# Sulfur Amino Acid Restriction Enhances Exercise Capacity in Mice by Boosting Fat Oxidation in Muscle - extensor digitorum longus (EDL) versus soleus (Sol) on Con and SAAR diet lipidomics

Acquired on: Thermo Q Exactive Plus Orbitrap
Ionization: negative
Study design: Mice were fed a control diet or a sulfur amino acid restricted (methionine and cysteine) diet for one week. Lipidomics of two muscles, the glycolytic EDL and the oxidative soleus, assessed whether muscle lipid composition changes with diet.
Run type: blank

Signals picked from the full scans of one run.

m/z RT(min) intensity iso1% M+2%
796.593 18.52 5.5e4 - -
653.611 18.52 5.4e4 - -
761.292 18.52 5.1e4 - -
814.601 18.52 5.0e4 - -
285.134 18.52 4.3e4 - -
312.299 18.54 4.4e4 - -
234.158 18.54 4.1e4 - -
935.875 18.56 4.2e4 - -
811.588 18.56 4.1e4 - -
297.135 18.59 3.9e4 - -
999.771 18.59 3.9e4 - -
686.569 18.61 5.7e4 - -
713.585 18.61 4.2e4 - -
359.171 18.63 4.8e4 - -
307.158 18.63 4.4e4 - -
766.613 18.63 4.4e4 - -
263.772 18.63 3.8e4 - -
241.145 18.66 4.5e4 - -
863.448 18.66 4.0e4 - -
992.814 18.66 3.7e4 - -
803.632 18.68 4.6e4 - -
455.203 18.68 3.8e4 - -
327.254 18.68 3.8e4 - -
299.186 18.70 4.7e4 - -
761.925 18.70 4.3e4 - -
832.559 18.73 5.5e4 - -
301.129 18.73 3.8e4 - -
781.588 18.75 5.8e4 - -
965.866 18.75 5.5e4 - -
817.583 18.75 4.8e4 - -
461.239 18.75 4.3e4 - -
734.569 18.77 6.0e4 - -
834.330 18.77 4.7e4 - -
267.144 18.77 4.4e4 - -
234.158 18.77 3.9e4 - -
963.907 18.80 5.0e4 - -
257.103 18.80 4.6e4 - -
427.306 18.80 4.4e4 - -
307.158 18.80 3.9e4 - -
934.565 18.82 5.0e4 - -
325.311 18.82 4.7e4 - -
271.835 18.82 4.2e4 - -
720.355 18.82 4.2e4 - -
957.958 18.84 4.3e4 - -
503.249 18.84 3.7e4 - -
999.770 18.87 4.1e4 - -
414.158 18.87 3.9e4 - -
728.533 18.89 5.4e4 - -
341.206 18.89 5.1e4 - -
453.395 18.89 5.0e4 - -
797.601 18.91 5.0e4 - -
255.087 18.91 4.8e4 - -
978.799 18.91 4.5e4 - -
950.768 18.91 4.4e4 - -
994.794 18.94 5.5e4 - -
227.129 18.94 5.1e4 - -
219.892 18.96 5.8e4 - -
503.228 18.96 5.1e4 - -
204.940 18.96 4.6e4 - -
763.271 18.98 4.7e4 - -
255.124 18.98 4.5e4 - -
441.251 18.98 3.7e4 - -
417.322 19.01 5.6e4 - -
347.171 19.01 5.2e4 - -
227.165 19.01 5.1e4 - -
277.145 19.01 4.8e4 - -
646.955 19.01 4.8e4 - -
277.181 19.01 4.7e4 - -
286.036 19.01 4.6e4 - -
631.470 19.03 6.0e4 - -
871.624 19.05 5.5e4 - -
313.175 19.05 5.2e4 - -
243.899 19.08 4.6e4 - -
653.611 19.08 4.3e4 - -
257.103 19.08 4.2e4 - -
689.719 19.10 6.2e4 - -
301.166 19.10 5.6e4 - -
766.613 19.10 5.5e4 - -
223.134 19.10 4.6e4 - -
749.059 19.10 4.2e4 - -
794.543 19.12 6.3e4 - -
447.224 19.12 4.7e4 - -
491.317 19.15 5.1e4 - -
259.155 19.15 4.0e4 - -
911.818 19.17 5.9e4 - -
341.966 19.17 5.3e4 - -
239.202 19.17 4.6e4 - -
734.948 19.17 4.2e4 - -
382.131 19.19 5.0e4 - -
312.299 19.19 4.8e4 - -
835.299 19.19 4.2e4 - -
999.771 19.22 5.6e4 - -
474.286 19.22 5.2e4 - -
211.134 19.24 5.6e4 - -
811.588 19.24 4.2e4 - -
828.600 19.26 4.9e4 - -
758.650 19.29 6.2e4 - -
355.112 19.29 5.7e4 - -
659.550 19.31 6.0e4 - -
803.630 19.31 5.8e4 - -
727.530 19.31 5.4e4 - -
287.150 19.31 4.6e4 - -
832.480 19.33 6.0e4 - -
396.393 19.33 5.9e4 - -
270.252 19.33 5.7e4 - -
270.216 19.33 5.6e4 - -
433.140 19.33 5.5e4 - -
569.127 19.33 4.5e4 - -
761.926 19.33 4.4e4 - -
454.172 19.33 4.3e4 - -
312.299 19.36 5.0e4 - -
417.322 19.38 5.2e4 - -
299.113 19.38 4.2e4 - -
912.821 19.38 4.2e4 - -
269.838 19.40 4.9e4 - -
240.981 19.40 4.8e4 - -
479.483 19.40 4.4e4 - -
383.317 19.43 5.4e4 - -
211.134 19.43 5.3e4 - -
219.175 19.43 5.2e4 - -
734.569 19.43 5.0e4 - -
341.270 19.43 4.9e4 - -
492.144 19.43 4.8e4 - -
754.582 19.43 4.3e4 - -
381.231 19.45 5.5e4 - -
277.144 19.45 5.0e4 - -
475.255 19.45 4.8e4 - -
377.086 19.45 4.7e4 - -
267.144 19.47 6.1e4 - -
357.155 19.47 5.5e4 - -
301.129 19.52 5.7e4 - -
307.158 19.52 4.8e4 - -
414.159 19.52 4.6e4 - -
261.775 19.54 4.9e4 - -
228.205 19.54 4.5e4 - -
966.868 19.54 3.8e4 - -
239.129 19.57 5.6e4 - -
311.223 19.57 4.9e4 - -
273.098 19.59 5.8e4 - -
720.354 19.61 5.5e4 - -
433.244 19.61 5.2e4 - -
263.772 19.61 4.7e4 - -
731.765 19.64 5.8e4 - -
577.593 19.64 5.5e4 - -
301.202 19.64 4.3e4 - -
686.569 19.66 5.6e4 - -
791.636 19.66 5.6e4 - -
581.393 19.66 4.9e4 - -
860.447 19.66 4.8e4 - -
285.171 19.66 4.8e4 - -
421.204 19.66 4.8e4 - -
763.274 19.66 4.1e4 - -
453.395 19.68 6.2e4 - -
726.672 19.68 5.9e4 - -
752.698 19.68 5.5e4 - -
727.529 19.68 5.3e4 - -
377.086 19.68 4.5e4 - -
217.108 19.68 4.4e4 - -
962.596 19.68 4.1e4 - -
999.864 19.68 4.0e4 - -
204.904 19.71 5.3e4 - -
227.165 19.71 5.1e4 - -
655.980 19.71 4.9e4 - -
836.808 19.71 4.5e4 - -
289.129 19.71 4.2e4 - -
697.589 19.71 3.9e4 - -
283.155 19.73 5.8e4 - -
587.266 19.73 4.9e4 - -
429.213 19.73 4.2e4 - -
331.176 19.75 6.2e4 - -
992.817 19.75 5.4e4 - -
415.234 19.75 5.3e4 - -
832.559 19.75 4.8e4 - -
355.111 19.78 5.3e4 - -
396.393 19.78 5.2e4 - -
661.917 19.78 4.9e4 - -
263.772 19.80 5.7e4 - -
949.766 19.80 5.7e4 - -
742.332 19.80 5.4e4 - -
734.944 19.82 4.9e4 - -
286.036 19.82 4.8e4 - -
313.129 19.82 4.3e4 - -
341.270 19.85 5.7e4 - -
814.601 19.85 4.7e4 - -
411.348 19.87 6.2e4 - -
746.784 19.87 5.9e4 - -
994.792 19.87 5.4e4 - -
401.218 19.87 4.9e4 - -
219.175 19.90 4.2e4 - -
271.835 19.92 6.1e4 - -
257.176 19.92 5.7e4 - -
343.213 19.92 4.7e4 - -
383.317 19.92 4.7e4 - -
443.261 19.94 5.8e4 - -
726.672 19.94 5.3e4 - -
469.283 19.97 6.0e4 - -
307.158 19.97 5.9e4 - -
697.638 19.97 5.6e4 - -
577.593 19.97 5.3e4 - -
860.446 19.97 5.2e4 - -
